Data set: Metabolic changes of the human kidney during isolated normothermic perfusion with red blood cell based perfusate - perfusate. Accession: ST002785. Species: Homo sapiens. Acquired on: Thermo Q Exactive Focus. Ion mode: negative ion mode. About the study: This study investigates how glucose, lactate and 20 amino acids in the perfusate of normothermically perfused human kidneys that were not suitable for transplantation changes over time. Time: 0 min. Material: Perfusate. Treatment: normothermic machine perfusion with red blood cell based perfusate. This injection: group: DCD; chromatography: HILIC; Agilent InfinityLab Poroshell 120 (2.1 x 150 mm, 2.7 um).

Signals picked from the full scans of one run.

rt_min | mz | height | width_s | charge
3.35 | 280.937 | 7.0e4 | 60 | -
3.35 | 355.984 | 6.1e4 | 25 | -
3.35 | 409.985 | 5.3e4 | 16 | -
3.35 | 515.992 | 4.0e4 | 15 | -
3.35 | 357.981 | 3.8e4 | 13 | -
3.36 | 356.982 | 6.9e4 | 29 | -
3.36 | 694.663 | 3.0e4 | 8 | -
3.37 | 202.928 | 5.0e4 | 86 | -
3.37 | 407.988 | 4.0e4 | 23 | -
3.38 | 91.967 | 1.2e5 | 46 | -
3.38 | 353.986 | 3.2e4 | 15 | -
3.38 | 490.489 | 3.1e4 | 16 | -
3.38 | 178.949 | 5.8e4 | 38 | -
3.40 | 74.940 | 2.6e5 | 52 | -
3.41 | 254.938 | 2.1e5 | 49 | -
3.41 | 329.922 | 1.2e5 | 43 | -
3.41 | 303.979 | 9.3e4 | 29 | -
3.41 | 299.985 | 5.5e4 | 26 | -
3.41 | 99.925 | 3.7e4 | 87 | -
3.42 | 328.484 | 9.4e4 | 30 | -
3.42 | 836.003 | 4.3e4 | 20 | 1
3.42 | 200.951 | 3.3e4 | 34 | -
3.42 | 197.958 | 1.1e5 | 42 | -
3.42 | 169.007 | 8.3e4 | 50 | -
3.42 | 498.990 | 5.0e4 | 11 | -
3.42 | 434.892 | 3.9e4 | 26 | -
3.42 | 839.998 | 3.4e4 | 13 | -
3.42 | 458.995 | 3.1e4 | 26 | -
3.42 | 143.970 | 2.9e4 | 36 | -
3.43 | 127.943 | 1.7e5 | 43 | -
3.43 | 199.970 | 1.7e5 | 42 | -
3.43 | 248.979 | 1.2e5 | 31 | -
3.43 | 460.992 | 1.0e5 | 31 | -
3.43 | 246.982 | 7.9e4 | 30 | -
3.43 | 466.983 | 4.8e4 | 26 | -
3.43 | 356.915 | 4.6e4 | 34 | -
3.43 | 499.656 | 3.8e4 | 6 | -
3.43 | 695.330 | 3.5e4 | 18 | -
3.43 | 312.908 | 1.3e5 | 42 | -
3.43 | 110.917 | 1.0e5 | 42 | -
3.43 | 258.921 | 7.0e4 | 41 | -
3.43 | 331.479 | 6.6e4 | 18 | -
3.43 | 838.001 | 5.5e4 | 27 | -
3.43 | 234.931 | 5.4e4 | 39 | -
3.43 | 199.954 | 5.2e4 | 43 | -
3.43 | 358.979 | 3.5e4 | 11 | -
3.43 | 944.003 | 3.0e4 | 19 | -
3.44 | 176.952 | 4.3e4 | 34 | -
3.44 | 180.946 | 2.9e4 | 27 | -
3.45 | 462.989 | 1.4e5 | 35 | -
3.45 | 251.945 | 1.3e5 | 45 | -
3.45 | 330.481 | 9.6e4 | 30 | -
3.45 | 200.931 | 9.2e4 | 91 | -
3.45 | 305.976 | 3.9e4 | 22 | -
3.45 | 498.324 | 3.7e4 | 18 | -
3.45 | 517.989 | 3.6e4 | 14 | -
3.45 | 311.222 | 3.4e4 | 18 | -
3.45 | 838.666 | 3.3e4 | 11 | 3
3.45 | 332.915 | 1.8e5 | 46 | 1
3.45 | 327.485 | 5.1e4 | 15 | -
3.45 | 226.004 | 4.2e4 | 53 | -
3.45 | 837.335 | 3.9e4 | 12 | -
3.45 | 313.908 | 3.8e4 | 36 | -
3.45 | 489.490 | 3.4e4 | 6 | -
3.46 | 331.918 | 1.1e5 | 42 | -
3.46 | 94.990 | 1.2e5 | 48 | -
3.46 | 329.482 | 1.1e5 | 32 | -
3.46 | 253.941 | 9.5e4 | 44 | -
3.46 | 222.080 | 6.6e4 | 66 | -
3.46 | 354.985 | 6.5e4 | 29 | -
3.46 | 278.938 | 5.2e4 | 29 | -
3.47 | 314.905 | 6.0e4 | 43 | -
3.47 | 277.941 | 3.4e4 | 19 | -
3.49 | 209.045 | 3.0e4 | 18 | -
3.49 | 167.834 | 7.6e4 | 62 | -
3.49 | 156.944 | 6.0e4 | 55 | -
3.50 | 286.925 | 9.3e4 | 39 | -
3.50 | 290.919 | 3.5e4 | 19 | -
3.51 | 259.936 | 4.9e4 | 105 | -
3.53 | 134.852 | 3.3e4 | 39 | -
3.54 | 123.022 | 4.8e4 | 17 | -
3.54 | 319.240 | 4.0e4 | 56 | -
3.55 | 199.038 | 1.4e5 | 28 | -
3.55 | 288.922 | 1.1e5 | 23 | -
3.55 | 292.008 | 4.4e4 | 11 | -
3.55 | 202.960 | 4.1e4 | 48 | -
3.55 | 293.175 | 3.9e4 | 24 | -
3.56 | 237.008 | 1.5e5 | 15 | -
3.56 | 221.970 | 5.8e4 | 56 | -
3.56 | 241.002 | 5.2e4 | 13 | -
3.56 | 222.968 | 2.4e5 | 64 | -
3.56 | 216.853 | 4.2e4 | 11 | -
3.56 | 187.999 | 3.0e4 | 12 | -
3.57 | 151.026 | 2.3e5 | 47 | -
3.57 | 142.925 | 5.6e4 | 30 | -
3.57 | 134.937 | 4.0e4 | 5 | -
3.57 | 239.005 | 1.6e5 | 14 | -
3.57 | 134.853 | 4.0e4 | 4 | -
3.58 | 186.002 | 1.9e5 | 13 | -
3.58 | 149.025 | 1.0e5 | 35 | -
3.59 | 118.927 | 6.1e4 | 121 | -
3.59 | 201.035 | 4.7e4 | 26 | -
3.59 | 290.011 | 3.2e4 | 12 | -
3.59 | 162.930 | 3.8e4 | 12 | -
3.60 | 176.961 | 2.6e5 | 12 | -
3.60 | 134.936 | 4.3e4 | 9 | -
3.60 | 173.968 | 1.7e5 | 13 | -
3.60 | 277.059 | 1.4e5 | 35 | 1
3.60 | 175.964 | 7.6e4 | 12 | -
3.61 | 108.902 | 6.9e4 | 129 | -
3.62 | 265.039 | 4.5e4 | 11 | -
3.62 | 151.022 | 3.4e4 | 18 | -
3.63 | 279.056 | 5.3e4 | 18 | -
3.63 | 266.804 | 3.9e4 | 33 | -
3.63 | 268.801 | 7.1e4 | 17 | -
3.64 | 110.899 | 4.8e4 | 115 | -
3.64 | 267.036 | 4.7e4 | 8 | -
3.64 | 134.047 | 3.5e4 | 17 | -
3.65 | 299.060 | 6.2e4 | 28 | -
3.65 | 270.798 | 4.7e4 | 19 | -
3.65 | 201.983 | 4.6e4 | 11 | -
3.65 | 212.839 | 3.9e4 | 35 | -
3.65 | 243.135 | 3.4e4 | 38 | -
3.65 | 297.063 | 9.2e4 | 28 | -
3.65 | 437.972 | 6.9e4 | 36 | -
3.65 | 228.803 | 6.0e4 | 25 | -
3.65 | 208.845 | 5.1e4 | 47 | -
3.65 | 497.928 | 3.0e4 | 11 | -
3.66 | 439.969 | 6.7e4 | 38 | -
3.66 | 229.119 | 6.3e4 | 57 | -
3.66 | 166.022 | 8.3e4 | 49 | -
3.67 | 152.883 | 1.7e5 | 49 | -
3.68 | 205.987 | 3.9e4 | 31 | -
3.68 | 238.801 | 3.3e4 | 26 | -
3.68 | 112.020 | 5.9e4 | 7 | -
3.69 | 334.043 | 3.0e4 | 27 | -
3.70 | 260.820 | 3.9e4 | 4 | -
3.71 | 150.886 | 1.6e5 | 52 | -
3.71 | 232.801 | 4.9e4 | 6 | -
3.72 | 230.801 | 7.6e4 | 28 | -
3.72 | 210.842 | 6.5e4 | 47 | -
3.72 | 167.837 | 4.8e4 | 11 | -
3.72 | 189.113 | 5.0e4 | 26 | -
3.72 | 234.797 | 4.1e4 | 13 | -
3.73 | 74.033 | 3.2e4 | 119 | -
3.74 | 234.802 | 6.8e4 | 26 | -
3.74 | 232.801 | 4.8e4 | 3 | -
3.75 | 236.799 | 7.5e4 | 28 | -
3.75 | 360.059 | 3.1e4 | 29 | -
3.75 | 134.936 | 5.3e4 | 14 | -
3.80 | 162.940 | 3.2e4 | 44 | -
3.81 | 232.800 | 4.2e4 | 6 | -
3.82 | 257.820 | 8.5e4 | 26 | -
3.82 | 262.090 | 4.0e4 | 30 | -
3.83 | 112.020 | 6.6e4 | 9 | -
3.83 | 134.853 | 4.9e4 | 14 | -
3.83 | 233.799 | 4.5e4 | 25 | -
3.83 | 235.800 | 3.0e4 | 26 | -
3.84 | 380.013 | 1.8e5 | 57 | -
3.86 | 357.019 | 3.3e4 | 25 | -
3.86 | 231.802 | 6.2e4 | 26 | -
3.86 | 209.129 | 3.1e4 | 141 | -
3.87 | 255.822 | 8.0e4 | 27 | -
3.87 | 260.821 | 4.4e4 | 5 | -
3.89 | 159.102 | 5.8e4 | 48 | -
3.89 | 232.801 | 5.0e4 | 6 | -
3.90 | 258.821 | 8.1e4 | 27 | -
3.90 | 263.823 | 3.6e4 | 24 | -
3.91 | 263.084 | 1.5e5 | 30 | -
3.91 | 134.852 | 4.8e4 | 12 | -
3.92 | 154.881 | 5.6e4 | 54 | -
3.92 | 112.019 | 6.5e4 | 11 | -
3.93 | 157.027 | 3.4e4 | 38 | -
3.93 | 265.820 | 3.3e4 | 25 | -
3.93 | 119.985 | 4.6e4 | 26 | -
3.94 | 384.007 | 3.2e4 | 27 | -
3.94 | 235.864 | 3.1e4 | 23 | -
3.94 | 355.022 | 3.0e4 | 32 | -
3.95 | 261.822 | 9.8e4 | 24 | -
3.95 | 126.031 | 9.7e4 | 34 | -
3.95 | 259.820 | 8.9e4 | 24 | -
3.95 | 263.817 | 6.3e4 | 28 | -
3.95 | 232.801 | 3.5e4 | 1 | -
3.95 | 211.977 | 1.5e5 | 35 | -
3.95 | 144.030 | 4.4e4 | 40 | -
3.96 | 262.819 | 3.2e4 | 27 | -
3.96 | 382.010 | 1.3e5 | 53 | -
3.98 | 138.890 | 1.1e5 | 54 | -
3.98 | 114.056 | 6.5e4 | 32 | -
3.98 | 157.036 | 6.2e4 | 25 | -
3.98 | 110.036 | 5.6e4 | 33 | -
3.98 | 172.072 | 1.9e5 | 30 | -
3.99 | 260.819 | 5.2e4 | 22 | -
3.99 | 158.057 | 4.1e4 | 27 | -
3.99 | 160.061 | 3.4e4 | 98 | -
4.00 | 113.048 | 2.4e5 | 31 | -
4.00 | 232.801 | 3.2e4 | 5 | -
4.03 | 134.937 | 5.4e4 | 9 | -
4.04 | 112.083 | 7.3e4 | 11 | -
4.04 | 118.969 | 5.1e4 | 57 | -
4.04 | 260.821 | 4.1e4 | 4 | -
4.04 | 129.019 | 3.7e4 | 62 | -
4.04 | 148.970 | 3.4e4 | 68 | -
4.05 | 105.019 | 4.0e4 | 36 | -
4.07 | 179.902 | 4.6e4 | 61 | -
4.07 | 112.084 | 5.1e4 | 4 | -
4.07 | 134.937 | 4.0e4 | 6 | -
4.11 | 260.821 | 3.0e4 | 5 | -
4.13 | 117.056 | 1.8e5 | 47 | -
4.13 | 177.905 | 6.7e4 | 54 | -
4.13 | 181.071 | 6.0e4 | 41 | -
4.15 | 121.944 | 1.7e5 | 68 | -
4.15 | 153.868 | 7.5e4 | 49 | -
4.15 | 174.887 | 5.9e4 | 64 | -
4.20 | 134.853 | 3.6e4 | 17 | -
4.21 | 134.937 | 3.3e4 | 3 | -
4.23 | 105.019 | 3.7e4 | 5 | -
4.23 | 209.949 | 2.9e4 | 28 | -
4.24 | 186.077 | 4.0e4 | 45 | -
4.25 | 183.097 | 5.6e4 | 238 | -
4.27 | 178.051 | 4.5e4 | 30 | -
4.28 | 155.865 | 5.2e4 | 50 | -
4.29 | 332.915 | 5.6e4 | 31 | -
4.29 | 329.922 | 3.3e4 | 29 | -
4.30 | 105.019 | 4.2e4 | 64 | -
4.30 | 331.918 | 3.5e4 | 24 | -
4.31 | 124.984 | 5.9e4 | 33 | -
4.35 | 191.858 | 1.3e5 | 80 | -
4.35 | 193.854 | 6.3e4 | 73 | -
4.37 | 304.078 | 3.4e4 | 47 | -
4.37 | 189.861 | 1.7e5 | 93 | -
4.37 | 214.021 | 3.2e4 | 42 | -
4.38 | 157.976 | 5.6e4 | 49 | -
4.39 | 330.918 | 1.3e5 | 33 | -
4.39 | 204.924 | 3.3e4 | 67 | -
4.40 | 92.034 | 5.1e4 | 108 | -
4.44 | 85.999 | 1.1e5 | 301 | -
4.45 | 316.889 | 5.8e4 | 57 | -
4.45 | 407.032 | 6.2e4 | 95 | -
4.55 | 357.937 | 3.3e4 | 63 | -
4.57 | 140.986 | 6.2e4 | 71 | -
4.61 | 137.072 | 4.7e4 | 234 | -
4.68 | 123.056 | 2.2e5 | 282 | -
4.70 | 214.047 | 4.2e4 | 61 | -
4.71 | 223.082 | 8.1e4 | 42 | -
4.71 | 81.046 | 5.8e4 | 241 | -
4.72 | 201.906 | 5.1e4 | 77 | -
4.74 | 192.911 | 4.7e4 | 96 | -
4.74 | 404.014 | 3.3e4 | 67 | -
4.74 | 127.001 | 1.3e5 | 43 | -
4.76 | 99.006 | 4.6e4 | 53 | -
4.76 | 103.040 | 1.7e5 | 57 | -
4.78 | 187.051 | 3.6e4 | 7 | -
4.82 | 89.047 | 3.2e4 | 13 | -
4.82 | 332.083 | 6.1e4 | 51 | -
4.82 | 196.903 | 4.5e4 | 78 | -
4.88 | 176.983 | 3.8e4 | 43 | -
4.89 | 89.002 | 3.0e4 | 2 | -
4.90 | 127.001 | 1.2e5 | 23 | -
4.91 | 218.876 | 1.1e5 | 72 | -
4.91 | 172.958 | 4.7e4 | 48 | -
4.93 | 267.073 | 7.1e4 | 47 | -
4.93 | 220.873 | 3.7e4 | 59 | -
4.95 | 89.002 | 4.4e4 | 5 | -
4.97 | 111.020 | 9.5e4 | 397 | -
4.99 | 195.905 | 1.5e5 | 208 | -
5.00 | 89.002 | 4.8e4 | 5 | -
5.05 | 89.047 | 6.4e4 | 5 | -
5.08 | 216.880 | 1.9e5 | 166 | -
5.09 | 147.004 | 4.5e4 | 92 | -
5.10 | 115.040 | 1.2e5 | 64 | -
5.10 | 89.047 | 8.8e4 | 3 | -
5.19 | 183.934 | 6.9e4 | 92 | -
5.21 | 147.066 | 1.4e5 | 63 | -
5.21 | 217.853 | 4.0e4 | 62 | -
5.21 | 92.034 | 4.3e4 | 6 | -
5.22 | 140.009 | 3.2e4 | 67 | -
5.23 | 89.001 | 1.3e5 | 2 | -
5.23 | 89.046 | 1.3e5 | 1 | -
5.25 | 216.853 | 1.6e5 | 141 | -
5.26 | 161.913 | 2.5e5 | 144 | -
5.26 | 333.131 | 4.1e4 | 92 | -
5.26 | 139.016 | 3.4e4 | 59 | -
5.26 | 89.005 | 3.4e4 | 3 | -
5.28 | 89.046 | 1.8e5 | 2 | -
5.28 | 135.031 | 3.2e4 | 8 | -
5.29 | 92.034 | 4.3e4 | 2 | -
5.29 | 89.006 | 3.3e4 | 7 | -
5.29 | 89.047 | 1.6e5 | 3 | -
5.32 | 89.002 | 2.0e5 | 6 | -
5.32 | 161.072 | 4.4e4 | 267 | -
5.33 | 89.047 | 2.2e5 | 3 | -
5.33 | 89.006 | 4.0e4 | 4 | -
5.33 | 105.019 | 3.6e4 | 2 | -
5.35 | 141.923 | 2.9e4 | 18 | -
5.35 | 258.996 | 4.3e4 | 23 | -
5.35 | 89.041 | 2.9e4 | 12 | -
5.36 | 145.050 | 4.8e4 | 31 | -
5.37 | 89.047 | 2.2e5 | 2 | -
5.37 | 214.946 | 9.9e4 | 47 | -
5.38 | 89.007 | 3.5e4 | 4 | -
5.39 | 105.019 | 3.5e4 | 5 | -
5.40 | 194.993 | 2.9e4 | 37 | -
5.41 | 89.002 | 2.5e5 | 3 | -
5.41 | 145.077 | 1.3e5 | 265 | 1
5.41 | 215.138 | 5.5e4 | 162 | -
5.42 | 89.002 | 2.4e5 | 2 | -
5.42 | 349.074 | 2.0e5 | 204 | -
5.42 | 221.012 | 8.8e4 | 38 | -
5.42 | 89.007 | 5.4e4 | 2 | -
5.44 | 89.046 | 2.1e5 | 1 | -
5.44 | 188.049 | 6.6e4 | 1 | -
5.45 | 288.985 | 2.3e5 | 50 | -
5.45 | 158.956 | 8.4e4 | 122 | -
5.45 | 319.152 | 4.5e4 | 195 | -
5.45 | 89.006 | 3.5e4 | 4 | -
5.45 | 192.998 | 4.9e4 | 26 | -
5.45 | 118.927 | 3.8e4 | 2 | -
5.46 | 84.009 | 2.6e5 | 122 | -
5.46 | 89.047 | 2.5e5 | 5 | -
5.46 | 92.034 | 3.7e4 | 4 | -
5.46 | 346.944 | 3.6e4 | 16 | -
5.47 | 89.002 | 2.3e5 | 9 | -
5.47 | 89.042 | 4.8e4 | 11 | -
5.48 | 105.019 | 3.5e4 | 4 | -
5.48 | 213.186 | 3.4e4 | 8 | -
5.48 | 289.985 | 3.1e4 | 13 | -
5.49 | 91.031 | 3.6e4 | 37 | -
5.49 | 241.030 | 3.1e4 | 32 | -
5.50 | 89.002 | 2.5e5 | 2 | -
5.50 | 152.035 | 3.0e4 | 10 | -
5.51 | 92.034 | 3.6e4 | 2 | -
5.51 | 89.048 | 9.6e4 | 3 | -
5.52 | 188.949 | 1.7e5 | 50 | -
5.52 | 210.088 | 1.5e5 | 243 | 1
5.52 | 276.135 | 4.2e4 | 31 | -
5.52 | 378.106 | 4.0e4 | 13 | -
5.52 | 118.926 | 3.8e4 | 3 | -
5.52 | 248.080 | 3.1e4 | 19 | -
5.52 | 191.107 | 4.3e4 | 125 | -
5.52 | 158.126 | 4.2e4 | 18 | -
5.52 | 119.069 | 3.0e4 | 17 | -
5.54 | 89.047 | 2.6e5 | 3 | -
5.55 | 71.014 | 5.9e4 | 27 | -
5.55 | 118.927 | 4.1e4 | 3 | -
5.56 | 292.923 | 4.4e4 | 27 | -
5.56 | 92.034 | 4.3e4 | 2 | -
5.56 | 89.046 | 2.0e5 | 3 | -
5.56 | 245.083 | 3.3e4 | 2 | -
5.57 | 89.006 | 4.3e4 | 8 | -
5.58 | 125.001 | 1.1e5 | 55 | -
5.59 | 167.837 | 1.5e5 | 35 | -
5.59 | 239.103 | 5.1e4 | 44 | -
5.59 | 92.034 | 4.0e4 | 2 | -
5.59 | 150.002 | 3.1e4 | 18 | -
5.59 | 151.042 | 4.8e4 | 18 | -
5.60 | 189.046 | 2.6e5 | 47 | -
5.60 | 146.025 | 6.1e4 | 261 | -
5.60 | 282.251 | 4.4e4 | 14 | -
5.60 | 115.920 | 9.6e4 | 69 | -
5.61 | 171.831 | 9.3e4 | 154 | -
5.61 | 243.968 | 8.1e4 | 38 | -
5.61 | 148.980 | 1.5e5 | 64 | -
5.61 | 313.051 | 7.1e4 | 44 | -
5.61 | 392.959 | 3.8e4 | 39 | -
5.61 | 118.926 | 3.4e4 | 4 | -
5.61 | 222.107 | 3.1e4 | 58 | -
5.62 | 92.034 | 5.2e4 | 6 | -
5.64 | 150.075 | 4.2e4 | 178 | -
5.64 | 118.927 | 3.5e4 | 12 | -
5.65 | 148.096 | 1.1e5 | 270 | -
5.65 | 251.115 | 7.2e4 | 43 | -
5.65 | 134.030 | 4.3e4 | 17 | -
5.65 | 162.913 | 3.5e4 | 58 | -
5.65 | 162.957 | 3.1e4 | 25 | -
5.65 | 169.834 | 1.8e5 | 155 | -
5.65 | 175.124 | 7.3e4 | 270 | -
5.65 | 297.079 | 5.1e4 | 42 | -
5.65 | 925.704 | 4.8e4 | 37 | -
5.66 | 270.091 | 1.1e5 | 59 | -
5.66 | 89.045 | 9.4e4 | 2 | -
5.66 | 253.119 | 6.5e4 | 37 | -
5.66 | 126.998 | 4.4e4 | 35 | -
5.66 | 213.004 | 8.2e4 | 58 | -
5.66 | 377.113 | 7.8e4 | 49 | -
5.66 | 205.052 | 6.1e4 | 37 | -
5.66 | 211.008 | 4.5e4 | 40 | -
5.67 | 270.975 | 5.6e4 | 40 | -
5.68 | 224.104 | 3.2e4 | 22 | -
5.68 | 204.965 | 3.0e4 | 35 | -
5.68 | 114.024 | 6.0e4 | 48 | -
5.68 | 212.008 | 3.0e4 | 31 | -
5.69 | 133.031 | 1.7e5 | 100 | -
5.69 | 167.837 | 1.5e5 | 84 | -
5.69 | 172.088 | 1.2e5 | 296 | -
5.69 | 287.989 | 6.1e4 | 44 | -
5.69 | 174.040 | 6.1e4 | 51 | -
5.69 | 149.108 | 2.6e5 | 247 | 1
5.69 | 217.012 | 9.4e4 | 44 | -
5.69 | 160.954 | 9.2e4 | 260 | -
